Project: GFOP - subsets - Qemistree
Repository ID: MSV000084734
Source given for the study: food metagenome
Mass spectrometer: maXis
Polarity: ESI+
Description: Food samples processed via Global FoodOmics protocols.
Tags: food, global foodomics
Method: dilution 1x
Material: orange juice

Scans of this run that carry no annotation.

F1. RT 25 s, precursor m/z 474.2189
| m/z | rel. int. |
|---|---|
| 86.097 | 380 |
| 132.102 | 999 |
| 133.061 | 101 |
| 133.105 | 90 |
| 136.062 | 297 |
| 145.050 | 41 |
| 268.104 | 144 |

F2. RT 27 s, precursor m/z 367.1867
| m/z | rel. int. |
|---|---|
| 116.071 | 115 |
| 160.076 | 999 |
| 161.079 | 133 |
| 185.042 | 52 |
| 203.053 | 186 |
| 322.127 | 205 |
| 365.106 | 97 |
| 367.185 | 81 |

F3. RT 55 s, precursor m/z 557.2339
| m/z | rel. int. |
|---|---|
| 146.060 | 109 |
| 188.070 | 999 |
| 189.074 | 124 |
| 205.098 | 267 |
| 206.100 | 43 |
| 243.047 | 60 |

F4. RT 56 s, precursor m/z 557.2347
| m/z | rel. int. |
|---|---|
| 146.058 | 113 |
| 188.070 | 999 |
| 189.074 | 126 |
| 205.097 | 276 |
| 206.101 | 47 |

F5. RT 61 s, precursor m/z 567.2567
| m/z | rel. int. |
|---|---|
| 146.059 | 60 |
| 188.070 | 999 |
| 189.075 | 117 |
| 205.096 | 271 |
| 375.127 | 51 |

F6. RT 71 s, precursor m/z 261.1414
| m/z | rel. int. |
|---|---|
| 117.033 | 297 |
| 134.037 | 69 |
| 145.028 | 999 |
| 149.060 | 340 |
| 177.055 | 897 |

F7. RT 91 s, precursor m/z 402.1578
| m/z | rel. int. |
|---|---|
| 110.073 | 41 |
| 121.066 | 104 |
| 145.029 | 366 |
| 149.056 | 62 |
| 153.092 | 47 |
| 159.114 | 72 |
| 177.055 | 999 |
| 178.059 | 91 |
| 205.122 | 123 |
| 217.125 | 46 |

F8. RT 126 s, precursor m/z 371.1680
| m/z | rel. int. |
|---|---|
| 147.043 | 179 |
| 177.056 | 65 |
| 193.047 | 22 |
| 369.132 | 22 |
| 371.168 | 999 |

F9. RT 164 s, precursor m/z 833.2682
| m/z | rel. int. |
|---|---|
| 417.137 | 144 |
| 461.127 | 999 |
| 462.130 | 213 |

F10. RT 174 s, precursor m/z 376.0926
| m/z | rel. int. |
|---|---|
| 145.029 | 300 |
| 177.055 | 999 |
| 178.058 | 109 |
| 185.041 | 56 |
| 195.065 | 229 |

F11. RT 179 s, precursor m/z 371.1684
| m/z | rel. int. |
|---|---|
| 117.037 | 110 |
| 119.051 | 54 |
| 145.028 | 491 |
| 147.043 | 327 |
| 149.056 | 59 |
| 177.054 | 999 |
| 178.057 | 153 |
| 195.065 | 126 |
| 371.170 | 536 |

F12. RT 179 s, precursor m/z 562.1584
| m/z | rel. int. |
|---|---|
| 133.064 | 180 |
| 161.058 | 999 |
| 162.065 | 99 |
| 177.055 | 215 |
| 193.086 | 577 |
| 194.090 | 96 |
| 399.226 | 171 |
| 400.229 | 55 |
